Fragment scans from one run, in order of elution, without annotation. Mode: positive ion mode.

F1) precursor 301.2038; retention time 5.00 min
131.059; 100
133.074; 58
145.076; 52
91.021; 50
159.093; 50
117.041; 46
105.038; 45
119.056; 40
93.037; 39
143.060; 34
301.204; 33
147.092; 32
180.962; 31
173.109; 27
185.111; 26
171.093; 24
162.948; 23
107.054; 23
157.077; 22
121.072; 22
129.043; 21
161.108; 20
84.926; 19
95.053; 16
79.019; 15
155.061; 14
146.969; 14
147.055; 13

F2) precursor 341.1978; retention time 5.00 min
301.203; 100
134.070; 92
131.058; 60
171.095; 57
105.040; 54
341.196; 51
159.095; 49
117.040; 47
121.073; 42
91.021; 42
119.057; 41
149.107; 38
147.090; 34
93.036; 33
173.109; 30
157.078; 28
219.118; 28
143.058; 28
185.105; 26
107.056; 26
95.053; 25
146.074; 24
135.089; 22
163.123; 22
339.182; 22
213.109; 21
132.056; 20
231.123; 19

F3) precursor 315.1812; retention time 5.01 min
313.224; 100
162.951; 39
180.962; 33
84.925; 8
311.176; 8
198.974; 6
107.055; 5
119.056; 5
240.972; 5
109.072; 5
187.095; 5
315.182; 4
157.078; 4
95.015; 4
155.036; 4
192.940; 4
93.035; 4
156.914; 4
182.085; 4
154.918; 4
133.074; 3
225.113; 3
159.092; 3
169.074; 3
67.018; 3
177.067; 3
129.040; 3
102.938; 3

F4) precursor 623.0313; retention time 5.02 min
623.032; 100
540.003; 83
477.985; 31
558.014; 28
393.963; 19
455.982; 16
475.989; 15
541.006; 11
413.971; 11
415.966; 10
331.942; 8
457.976; 6
351.951; 6
289.929; 5
353.946; 5
329.948; 4
478.984; 4
125.964; 4

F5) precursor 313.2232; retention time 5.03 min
313.223; 100
172.931; 12
154.918; 7
311.175; 4
190.944; 4
170.934; 3
147.090; 3
152.919; 3
76.893; 2
188.946; 2
293.168; 2
119.058; 2
95.054; 2
136.947; 2
107.055; 2
174.927; 2
235.150; 2
213.026; 1
237.105; 1
156.911; 1
131.060; 1
138.945; 1
170.974; 1
161.110; 1
93.037; 1
169.081; 1
135.050; 1
135.089; 1

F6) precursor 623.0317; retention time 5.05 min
623.032; 100
540.004; 86
477.985; 31
558.014; 28
393.962; 19
475.990; 18
455.983; 18
415.965; 11
413.969; 11
541.005; 10
331.944; 9
351.950; 7
457.978; 6
289.929; 6
333.937; 4

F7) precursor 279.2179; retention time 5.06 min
81.035; 100
95.054; 94
109.072; 45
93.037; 34
131.058; 27
67.018; 26
135.089; 23
107.055; 20
79.020; 18
159.092; 17
123.088; 16
119.057; 15
145.074; 14
121.073; 12
149.106; 12
147.092; 12
133.075; 11
117.041; 11
91.021; 11
173.109; 11
105.039; 10
161.108; 8
279.219; 8
195.117; 7
199.043; 7
135.055; 6
137.103; 6
177.104; 6

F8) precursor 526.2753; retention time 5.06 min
526.275; 100
344.136; 63
345.141; 13
496.262; 13
206.059; 10
265.076; 6
497.263; 5
149.020; 5
222.055; 4
375.157; 4
205.052; 4
353.192; 4
207.077; 4
335.178; 4
150.028; 3
304.103; 3
177.066; 3
297.070; 3
346.143; 3
317.170; 2
283.136; 2
208.039; 2
267.155; 1
343.123; 1

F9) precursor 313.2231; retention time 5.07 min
313.224; 100
172.929; 19
154.918; 13
190.940; 11
143.058; 9
136.948; 7
170.932; 6
152.919; 6
147.092; 6
177.066; 6
105.037; 5
134.950; 5
93.036; 4
119.057; 4
97.069; 4
163.050; 4
141.046; 3
145.978; 3
161.107; 3
159.093; 3
91.021; 3
255.103; 3
206.956; 3
153.926; 3
174.926; 3
188.945; 3
79.015; 3
189.950; 3

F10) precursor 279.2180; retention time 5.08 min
95.053; 100
81.035; 79
109.071; 35
93.037; 29
67.017; 23
79.019; 21
135.089; 20
107.055; 14
131.058; 13
121.073; 13
96.057; 8
123.088; 8
149.107; 8
159.093; 7
147.091; 7
145.075; 6
105.040; 6
91.021; 6
173.111; 6
133.074; 6
117.041; 5
119.056; 5
217.055; 4
135.053; 4
65.001; 4
163.088; 3
83.052; 3
137.105; 3

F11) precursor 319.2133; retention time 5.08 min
162.950; 100
180.962; 79
84.925; 33
198.975; 27
240.971; 12
319.218; 9
105.039; 7
255.198; 5
119.057; 5
91.021; 5
93.037; 5
143.059; 4
117.041; 4
164.948; 4
317.164; 4
107.055; 4
131.059; 4
145.076; 3
134.952; 3
133.074; 3
147.092; 3
149.070; 3
171.093; 3
110.945; 3
163.954; 3
217.144; 3
163.123; 3
182.962; 3

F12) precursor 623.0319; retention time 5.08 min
623.031; 100
540.004; 83
477.985; 31
558.016; 25
393.964; 20
475.990; 19
455.982; 17
413.971; 13
415.967; 10
541.006; 9
331.944; 9
351.949; 6
457.981; 5
289.930; 5
353.946; 4

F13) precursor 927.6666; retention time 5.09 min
353.190; 100
335.179; 85
595.402; 43
631.425; 31
613.414; 28
317.167; 22
371.201; 19
354.194; 19
596.406; 18
336.183; 17
632.428; 12
614.418; 11
341.197; 5
597.407; 5
318.170; 4
355.194; 4
372.204; 3
633.429; 2
630.440; 2
924.280; 2
337.176; 2
615.422; 2

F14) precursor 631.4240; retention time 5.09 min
335.179; 100
353.190; 86
317.168; 39
354.194; 22
336.182; 21
338.255; 20
318.170; 7
207.080; 7
319.216; 5
177.066; 4
318.231; 4
337.183; 3
283.136; 3
371.199; 3
595.407; 3
339.261; 3
355.195; 2

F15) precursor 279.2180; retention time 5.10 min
95.053; 100
81.035; 81
67.017; 31
109.071; 29
93.037; 23
79.019; 19
107.055; 17
131.058; 17
135.090; 15
121.073; 13
173.110; 11
145.075; 11
91.021; 10
123.088; 10
119.057; 9
159.093; 9
149.107; 9
105.038; 8
147.091; 7
133.074; 7
96.057; 7
137.106; 6
82.039; 5
161.109; 4
177.105; 4
117.041; 3
135.053; 3
163.125; 3

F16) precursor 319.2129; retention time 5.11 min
162.950; 100
180.963; 62
84.926; 30
106.055; 25
198.975; 21
256.221; 14
107.056; 13
240.973; 9
317.165; 8
164.947; 8
299.267; 8
133.073; 7
105.039; 7
255.217; 7
102.939; 7
88.042; 7
319.212; 7
145.077; 6
134.952; 6
91.020; 5
109.071; 5
119.056; 5
161.072; 4
79.019; 4
131.059; 4
121.073; 4
93.037; 4
159.090; 4

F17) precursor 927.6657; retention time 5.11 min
353.190; 100
335.179; 88
595.402; 41
317.168; 27
631.425; 26
613.412; 25
354.194; 19
371.202; 19
596.406; 18
336.183; 15
614.417; 10
632.428; 10
318.171; 5
341.197; 5
372.207; 4
597.408; 3
355.197; 3
615.419; 3
337.185; 2
633.430; 2

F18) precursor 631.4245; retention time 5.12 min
335.179; 100
353.190; 90
317.168; 37
338.257; 22
336.182; 21
354.194; 18
318.171; 6
207.079; 5
319.214; 5
355.201; 4
283.138; 4
371.202; 4
339.260; 3
177.066; 3
337.189; 3
595.399; 2

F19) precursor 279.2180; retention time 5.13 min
81.035; 100
95.053; 93
67.017; 44
93.037; 30
109.071; 28
107.055; 24
121.073; 18
79.019; 17
131.058; 15
135.090; 13
105.038; 12
91.021; 11
123.088; 11
145.075; 10
173.109; 9
149.107; 9
137.106; 8
119.057; 7
161.109; 6
147.091; 6
133.073; 5
82.039; 5
83.050; 5
149.072; 5
135.053; 5
117.041; 5
96.057; 5
163.125; 4

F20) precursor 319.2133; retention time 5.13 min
162.950; 100
180.963; 75
84.926; 40
198.974; 20
240.971; 8
119.057; 6
91.021; 5
102.940; 5
164.945; 5
131.059; 4
145.075; 4
105.039; 4
93.037; 4
133.073; 4
134.951; 3
121.072; 3
159.095; 3
319.211; 3
185.110; 3
95.053; 3
135.052; 3
152.965; 2
317.168; 2
157.076; 2
161.072; 2
181.966; 2
182.962; 2
299.264; 2

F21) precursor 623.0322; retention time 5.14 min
623.031; 100
540.003; 78
477.985; 28
558.015; 24
393.964; 17
475.990; 16
455.983; 13
413.970; 12
331.943; 9
415.966; 9
541.004; 8
351.949; 6
177.067; 6
207.080; 5
289.932; 5
457.982; 4
478.979; 4

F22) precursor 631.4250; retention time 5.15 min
335.179; 100
353.190; 50
336.181; 23
207.079; 22
317.166; 16
354.193; 12
177.066; 12
283.138; 9
359.181; 7
337.188; 6
109.071; 5
167.085; 5
341.198; 5
239.110; 5
318.174; 5
253.124; 5
360.183; 4
319.211; 4
179.086; 4
355.200; 4
163.050; 4
318.224; 4
237.093; 4
347.207; 4
121.073; 3
157.078; 3
178.070; 3
145.076; 3

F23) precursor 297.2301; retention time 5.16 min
95.053; 100
81.035; 81
121.073; 68
107.055; 68
93.037; 54
135.090; 50
131.058; 49
109.071; 47
79.019; 33
145.075; 32
149.071; 29
105.039; 26
133.074; 26
137.033; 24
163.088; 24
91.021; 24
159.092; 22
67.017; 21
119.057; 17
149.107; 17
173.111; 16
123.088; 16
135.053; 15
243.194; 15
117.042; 13
161.107; 12
217.005; 12
153.066; 11

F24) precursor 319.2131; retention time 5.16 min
162.950; 100
180.962; 89
84.925; 33
198.975; 24
155.037; 11
240.971; 8
134.951; 5
105.039; 5
102.939; 5
164.946; 4
127.026; 3
91.020; 3
163.953; 3
133.073; 3
107.056; 3
145.039; 3
145.075; 3
173.108; 2
182.961; 2
79.020; 2
117.044; 2
161.071; 2
81.036; 2
121.073; 2

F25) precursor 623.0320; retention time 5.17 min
623.032; 100
540.004; 83
477.985; 32
558.015; 27
475.989; 17
393.962; 15
455.983; 14
415.967; 10
413.971; 10
541.008; 9
331.943; 8
351.950; 7
457.981; 6
289.929; 6
207.080; 4
290.913; 4

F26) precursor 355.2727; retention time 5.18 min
355.272; 100
137.034; 39
353.257; 11
277.167; 6
105.038; 6
231.158; 5
81.036; 4
135.089; 3
125.031; 3
138.037; 3
147.090; 3
109.033; 3
149.072; 3
335.180; 3
111.013; 2
203.154; 2
137.109; 2
121.071; 2
107.055; 2
133.069; 2
207.088; 2
213.144; 2
145.074; 2
175.126; 2
93.038; 2
341.171; 2
197.029; 2
249.170; 2

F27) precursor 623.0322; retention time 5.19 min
623.032; 100
540.004; 86
477.984; 32
558.015; 28
393.963; 18
475.990; 17
455.982; 16
415.966; 11
331.943; 10
413.971; 9
541.007; 8
351.951; 6
289.932; 5
457.980; 5
207.079; 4

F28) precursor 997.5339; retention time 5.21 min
997.533; 100
651.330; 91
683.357; 77
652.334; 30
684.360; 23
337.149; 12
685.362; 5
653.339; 4
338.151; 2
396.217; 2
377.221; 2

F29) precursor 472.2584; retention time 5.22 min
177.066; 100
207.080; 88
335.179; 28
253.125; 28
283.138; 20
353.192; 15
208.081; 10
317.169; 9
336.182; 9
178.070; 8
239.108; 7
269.120; 6
163.049; 5
469.283; 5
193.061; 5
337.188; 5
223.115; 4
469.323; 4
254.128; 4
393.189; 4
284.141; 4
354.190; 4
355.200; 4
129.027; 3
395.184; 3
379.201; 3
375.124; 3
237.092; 3

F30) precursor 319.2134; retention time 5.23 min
162.950; 100
180.962; 72
84.926; 33
198.975; 21
164.947; 5
240.971; 5
317.194; 5
119.056; 4
137.033; 4
102.939; 3
163.953; 3
145.076; 3
134.952; 3
159.092; 3
105.040; 3
107.055; 3
152.965; 3
81.036; 3
91.021; 3
143.060; 2
182.958; 2
133.075; 2
161.073; 2
181.964; 2
157.075; 2
109.071; 2
93.036; 2
159.059; 2

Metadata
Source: Cyanobacteria
Acquired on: maXis
Preparation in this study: Extracts and SPE fractions; UltiMate 3000 UPLC, Kinetex 1.7 um C18 column (50x2.1 mm), maXis Impact HD Q-TOF with ESI, Bruker.
Sample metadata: method: C18 reversed phase, ESI, maXis Q-TOF
Dataset: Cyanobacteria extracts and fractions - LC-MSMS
